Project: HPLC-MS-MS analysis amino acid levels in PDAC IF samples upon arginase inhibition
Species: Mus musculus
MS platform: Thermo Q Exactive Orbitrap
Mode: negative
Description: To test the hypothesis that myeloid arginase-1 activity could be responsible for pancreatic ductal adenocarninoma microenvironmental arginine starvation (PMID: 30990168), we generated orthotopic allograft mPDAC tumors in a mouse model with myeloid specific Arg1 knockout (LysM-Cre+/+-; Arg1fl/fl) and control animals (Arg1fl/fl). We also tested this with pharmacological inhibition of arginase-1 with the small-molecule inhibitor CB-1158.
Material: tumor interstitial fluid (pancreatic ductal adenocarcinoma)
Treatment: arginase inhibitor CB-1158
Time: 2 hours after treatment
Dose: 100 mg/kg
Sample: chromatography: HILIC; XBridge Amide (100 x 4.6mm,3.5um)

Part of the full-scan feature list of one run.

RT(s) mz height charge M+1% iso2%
563 337.2364 7.6e4 - - -
563 117.2596 7.5e4 - - -
564 387.0004 4.1e5 - - -
564 417.0371 3.8e5 - - -
564 82.0034 3.5e5 - - -
564 180.0595 3.2e5 - - -
564 140.2388 1.8e5 - - -
564 225.0615 1.6e5 - - -
564 129.0058 1.5e5 - - -
564 89.0560 8.4e4 - - -
564 386.8208 8.2e4 - - -
566 140.9820 2.0e5 - - -
566 141.0525 1.9e5 - - -
566 222.8984 1.7e5 - - -
566 140.6681 1.5e5 - - -
566 141.1402 1.3e5 - - -
566 105.0457 8.7e4 - - -
567 387.0057 2.5e5 - - -
567 223.0444 9.4e4 - - -
569 387.0525 3.8e5 - - -
569 223.0054 3.1e5 - - -
569 140.2404 2.5e5 - - -
569 141.0470 2.2e5 - - -
569 374.0145 2.2e5 - - -
569 141.7988 2.2e5 - - -
569 76.2576 2.2e5 - - -
569 223.1120 2.1e5 - - -
569 468.9951 1.7e5 - - -
569 96.7584 1.4e5 - - -
569 97.0263 1.3e5 - - -
569 363.9856 1.2e5 - - -
569 304.8275 1.1e5 - - -
569 472.0374 1.1e5 - - -
569 336.0375 1.0e5 - - -
569 140.6108 1.0e5 - - -
569 387.2347 9.9e4 - - -
570 305.0378 5.3e5 - - -
570 223.0292 4.8e5 - - -
570 387.0474 3.1e5 - - -
570 198.0750 1.9e5 - - -
570 305.1652 1.8e5 - - -
570 215.0328 1.8e5 - - -
570 387.3089 9.9e4 - - -
571 200.9728 1.8e5 - - -
571 141.0501 1.7e5 - - -
571 142.0515 1.1e5 - - -
573 82.0033 3.6e5 - - -
573 304.9627 9.7e4 - - -
575 362.9821 7.7e5 - - -
575 223.0086 6.9e5 - - -
575 223.0314 6.5e5 - - -
575 444.9853 4.9e5 - - -
575 282.9756 3.4e5 - - -
575 223.0347 2.7e5 - - -
575 212.0904 2.2e5 - - -
577 223.1092 1.8e5 - - -
577 140.6719 1.7e5 - - -
577 141.3644 1.6e5 - - -
577 386.7450 7.9e4 - - -
578 141.0368 7.0e5 - - -
578 142.0156 1.2e5 - - -
580 97.0265 1.3e5 - - -
580 144.0670 1.2e5 - - -
581 141.0468 2.1e5 - - -
581 226.0278 8.8e4 - - -
581 457.0173 5.7e4 - - -
583 140.2418 1.6e5 - - -
584 446.9822 1.6e5 - - -
584 386.9930 1.5e5 - - -
584 387.2290 8.5e4 - - -
584 253.2175 8.2e4 - - -
584 304.9845 7.7e4 - - -
584 305.0568 7.2e4 - - -
585 304.9997 2.3e5 - - -
585 222.8960 1.7e5 - - -
585 222.9289 1.6e5 - - -
585 304.8247 1.4e5 - - -
585 223.0379 1.4e5 - - -
585 129.0196 1.1e5 - - -
585 89.0019 9.5e4 - - -
587 141.1927 6.7e5 - - -
587 141.0296 5.9e5 3 35 -
588 127.9964 4.0e5 - - -
588 140.6731 1.9e5 - - -
588 156.9124 1.2e5 - - -
588 115.0595 1.0e5 - - -
588 365.2682 1.0e5 - - -
588 419.3286 7.7e4 - - -
590 223.0109 4.7e5 - - -
590 305.0088 3.2e5 - - -
590 303.2329 8.5e4 - - -
590 387.3050 7.4e4 - - -
591 82.0301 7.6e4 - - -
592 140.9819 1.3e5 - - -
594 141.0406 2.0e5 - - -
594 226.0279 8.7e4 - - -
595 141.0373 7.6e5 - - -
595 140.8402 4.7e5 - - -
595 144.0245 2.2e5 - - -
595 155.0324 1.8e5 - - -
595 223.1432 1.7e5 - - -
595 239.0162 1.0e5 - - -
595 191.0561 9.8e4 - - -
597 141.0276 4.7e5 - - -
597 140.0115 2.3e5 - - -
597 129.0197 1.3e5 - - -
597 305.1688 1.2e5 - - -
597 386.9930 1.1e5 - - -
597 260.9983 6.9e4 - - -
598 305.0466 1.4e5 - - -
598 89.0283 9.7e4 - - -
598 210.0389 7.0e4 - - -
598 387.2340 6.5e4 - - -
599 381.0094 1.8e5 - - -
599 140.2416 1.5e5 - - -
599 223.1118 1.4e5 - - -
599 472.0371 7.9e4 - - -
601 140.9980 8.3e5 - - -
601 82.0034 3.2e5 - - -
602 304.9599 6.0e4 - - -
604 141.0352 7.5e5 - - -
604 304.8818 1.0e5 - - -
604 305.0517 8.5e4 - - -
604 181.0349 8.0e4 - - -
604 386.8229 6.4e4 - - -
604 276.9918 6.2e4 - - -
605 141.0605 7.2e5 - - -
605 427.0192 4.8e5 1 15 -
605 492.9903 2.2e5 - - -
605 282.9579 2.0e5 - - -
605 222.9306 1.5e5 - - -
605 303.2331 1.1e5 - - -
605 446.9649 9.9e4 - - -
605 61.0202 5.4e4 - - -
606 260.9756 1.4e5 - - -
606 141.3638 1.4e5 - - -
606 490.0059 7.1e4 - - -
606 264.0159 5.9e4 - - -
606 331.0000 4.5e4 - - -
608 140.9958 5.5e5 - - -
608 408.0033 1.3e5 - - -
608 305.1640 8.4e4 - - -
608 122.0230 8.1e4 - - -
608 89.0340 4.8e4 - - -
609 141.0638 8.2e5 - - -
609 141.8009 1.7e5 - - -
609 364.9610 1.3e5 - - -
609 187.0015 9.1e4 - - -
611 181.0094 3.2e5 - - -
611 410.9880 2.7e5 - - -
611 389.2913 2.5e5 1 27 -
611 326.0001 1.7e5 - - -
611 360.9901 1.6e5 - - -
611 463.0123 1.4e5 - - -
612 99.0062 6.3e5 - - -
612 304.0182 2.9e5 - - -
612 278.9865 1.5e5 - - -
612 180.0879 6.9e4 - - -
612 386.0215 5.5e4 - - -
612 301.0516 5.1e4 - - -
612 426.9613 4.6e4 - - -
613 246.9810 5.1e4 - - -
615 265.0749 4.1e5 - - -
615 178.9728 4.0e5 - - -
615 120.0166 1.8e5 - - -
615 180.0379 1.1e5 - - -
615 303.0338 9.1e4 - - -
615 125.0434 7.0e4 - - -
615 268.1474 4.5e4 - - -
615 254.9609 4.5e4 - - -
616 143.9916 2.8e5 - - -
616 196.9943 2.7e5 - - -
616 222.0299 9.8e4 - - -
616 323.0447 9.2e4 - - -
616 197.0487 8.0e4 - - -
616 281.0517 4.1e4 - - -
616 76.9703 3.2e4 - - -
618 233.0303 6.4e4 - - -
618 124.0075 5.8e4 - - -
618 341.9744 3.6e4 - - -
618 398.0318 2.8e4 - - -
618 125.0181 2.5e4 - - -
619 222.0149 5.0e5 - - -
619 299.0063 2.2e5 - - -
619 88.9942 9.2e4 - - -
619 158.9256 8.9e4 - - -
619 146.9827 6.3e4 - - -
619 247.0307 4.2e4 - - -
619 274.1408 3.8e4 - - -
619 257.0153 2.8e4 - - -
619 262.9552 2.8e4 - - -
619 318.8583 2.6e4 - - -
619 238.8917 2.5e4 - - -
619 115.0513 2.4e4 - - -
621 146.9658 3.9e5 - - -
621 158.9119 2.3e5 - - -
621 119.9470 2.1e5 - - -
621 174.0020 1.1e5 - - -
621 121.9440 8.0e4 - - -
621 137.0245 5.6e4 - - -
621 190.0357 4.3e4 - - -
621 101.9808 3.5e4 - - -
621 136.1007 3.1e4 - - -
621 75.0282 1.8e4 - - -
621 259.9706 1.7e4 - - -
622 141.0125 5.9e5 - - -
622 141.0614 2.6e5 - - -
622 140.9567 1.4e5 - - -
622 215.0328 9.2e4 - - -
622 293.0287 5.2e4 - - -
622 145.0615 4.8e4 - - -
622 110.0723 4.6e4 - - -
622 156.9841 4.5e4 - - -
622 108.0424 3.1e4 - - -
622 191.1079 2.6e4 - - -
622 112.9993 2.6e4 - - -
622 256.9611 2.4e4 - - -
622 346.0561 2.3e4 - - -
622 119.0720 2.0e4 - - -
624 89.0471 1.1e5 - - -
624 226.0124 3.6e4 - - -
624 217.0298 3.1e4 - - -
624 179.1052 2.9e4 - - -
624 140.0355 2.2e4 - - -
624 100.0403 2.1e4 - - -
624 396.9836 2.0e4 - - -
624 240.0803 1.8e4 - - -
625 132.9529 1.9e5 - - -
625 212.9265 9.9e4 - - -
625 167.8777 8.5e4 - - -
625 171.0066 5.5e4 - - -
625 135.0300 4.9e4 - - -
625 124.9993 4.8e4 - - -
625 134.9502 4.6e4 - - -
625 158.9392 4.0e4 - - -
625 202.9875 3.4e4 - - -
625 171.8744 3.1e4 - - -
625 123.0564 2.2e4 - - -
625 323.0287 2.1e4 - - -
625 251.9811 2.0e4 - - -
627 208.9859 2.6e5 1 8 39
627 160.9115 2.1e5 - - -
627 237.9888 8.0e4 - - -
627 114.9364 7.9e4 - - -
627 169.8777 7.2e4 - - -
627 134.9486 4.8e4 - - -
627 119.0393 3.1e4 - - -
627 118.0412 2.4e4 - - -
627 112.9880 2.3e4 - - -
627 126.0198 1.9e4 - - -
628 78.9593 2.6e5 - - -
628 74.9621 3.2e4 - - -
628 127.9989 2.4e4 - - -
628 234.0982 2.1e4 - - -
628 136.9460 2.0e4 - - -
630 122.0249 5.1e4 - - -
630 217.9891 2.6e4 - - -
630 130.0599 1.9e4 - - -
631 129.0194 2.8e5 - - -
631 197.9704 4.5e4 - - -
633 87.0203 1.7e4 - - -
634 89.0341 6.8e4 - - -
634 125.9003 4.8e4 - - -
634 136.1009 2.5e4 - - -
634 188.0201 2.4e4 - - -
634 97.0407 2.0e4 - - -
636 142.9986 2.1e5 - - -
636 173.0092 1.7e5 - - -
636 89.0145 6.3e4 - - -
637 78.9593 2.6e5 - - -
637 121.0134 2.5e4 - - -
639 98.9718 5.5e5 - - -
639 136.8630 3.2e4 - - -
639 406.0866 1.9e4 - - -
639 151.0514 1.8e4 - - -
642 136.1008 2.7e4 - - -
642 157.0125 1.8e4 - - -
643 135.0298 5.3e4 - - -
643 154.9283 3.3e4 - - -
645 89.0341 8.1e4 - - -
645 174.9471 5.5e4 - - -
645 140.9964 5.1e4 - - -
645 244.0841 2.1e4 - - -
646 324.0832 6.3e4 - - -
646 122.0248 4.3e4 - - -
646 236.0049 2.3e4 - - -
646 183.0065 1.9e4 - - -
651 103.0400 5.5e5 - - -
651 243.0831 9.9e4 - - -
652 157.1234 3.0e4 - - -
654 135.0297 5.1e4 - - -
654 133.0090 3.0e4 - - -
654 133.0193 2.6e4 - - -
654 175.0249 2.4e4 - - -
654 445.1872 1.8e4 - - -
654 97.9742 1.7e4 - - -
655 228.9934 1.6e5 - - -
655 89.0343 7.4e4 - - -
655 314.9803 3.9e4 - - -
655 60.0198 3.0e4 - - -
655 146.0249 2.0e4 - - -
657 196.0545 2.2e4 - - -
660 103.0400 5.5e5 - - -
660 122.0855 5.1e5 - - -
660 145.0144 6.6e4 - - -
660 135.0299 6.0e4 - - -
660 114.9362 4.5e4 - - -
660 119.0394 2.4e4 - - -
660 213.9444 1.9e4 - - -
661 74.0249 6.5e5 - - -
661 73.0296 4.0e5 - - -
661 125.9003 4.1e4 - - -
661 270.9349 2.4e4 - - -
661 165.0670 2.2e4 - - -
661 323.0783 2.1e4 - - -
663 89.0372 5.2e4 - - -
663 140.9865 3.1e4 - - -
663 381.0094 1.9e4 - - -
663 294.9417 1.9e4 - - -
663 180.9411 1.9e4 - - -
664 168.0432 7.0e5 1 5 -
664 158.9931 1.7e5 - - -
664 142.9986 1.7e5 - - -
664 141.0626 6.5e4 - - -
664 140.9723 6.0e4 - - -
664 228.0643 4.3e4 - - -
664 200.9858 2.2e4 - - -
666 103.0400 5.8e5 - - -
666 88.9943 8.9e4 - - -
666 89.0348 6.5e4 - - -
666 254.9741 2.3e4 - - -
666 356.1041 2.2e4 - - -
666 290.9038 2.0e4 - - -
666 296.9374 1.9e4 - - -
666 97.9751 1.8e4 - - -
666 127.9980 1.7e4 - - -
669 176.9493 1.5e5 - - -
669 340.0572 4.5e4 - - -
669 122.9854 3.2e4 - - -
669 130.0924 2.6e4 - - -
669 96.9728 1.9e4 - - -
669 151.0401 1.8e4 - - -
669 177.9490 1.7e4 - - -
670 178.9450 1.3e5 - - -
670 218.0354 7.2e4 - - -
670 194.9466 6.4e4 - - -
670 89.0153 5.4e4 - - -
670 125.9000 4.2e4 - - -
670 280.0356 2.6e4 - - -
670 292.8993 2.4e4 - - -
670 277.1809 1.9e4 - - -
670 96.9664 1.7e4 - - -
672 141.0203 3.0e5 - - -
672 130.0903 5.2e4 - - -
672 227.9998 3.7e4 - - -
672 310.9019 2.1e4 - - -
672 203.0232 2.0e4 - - -
673 122.0856 5.3e5 - - -
673 238.9115 3.5e4 - - -
673 171.8744 1.8e4 - - -
673 234.0982 1.7e4 - - -
675 103.0400 5.9e5 - - -
675 127.0014 5.8e5 - - -
675 114.9363 4.8e4 - - -
675 167.0211 2.2e4 - - -
675 117.9287 1.7e4 - - -
678 61.0203 3.6e4 - - -
678 137.8920 1.7e4 - - -
679 198.9086 1.1e5 - - -
679 135.8948 5.0e4 - - -
679 135.0299 4.2e4 - - -
679 125.9002 4.1e4 - - -
679 156.9855 3.3e4 - - -
679 236.9159 3.2e4 - - -
679 132.9002 2.0e4 - - -
679 398.8249 1.9e4 - - -
681 119.0171 6.9e5 - - -
681 74.0249 6.3e5 - - -
681 134.8948 4.1e5 - - -
681 173.0043 2.3e5 - - -
681 89.0018 1.1e5 - - -
681 192.9586 5.6e4 - - -
681 223.9967 3.5e4 - - -
681 180.8403 2.6e4 - - -
681 130.0925 2.5e4 - - -
681 330.9559 2.5e4 - - -
683 270.7784 3.3e4 - - -
683 140.9863 3.1e4 - - -
683 268.7788 3.0e4 - - -
683 119.0719 2.4e4 - - -
684 99.9714 3.9e4 - - -
684 178.8434 3.8e4 - - -
686 220.0325 2.6e4 - - -
687 137.0245 3.5e4 - - -
687 222.9680 2.0e4 - - -
687 119.0728 2.0e4 - - -
687 100.0403 1.8e4 - - -
689 136.8917 1.2e5 - - -
689 141.0124 9.1e4 - - -
689 132.9545 3.8e4 - - -
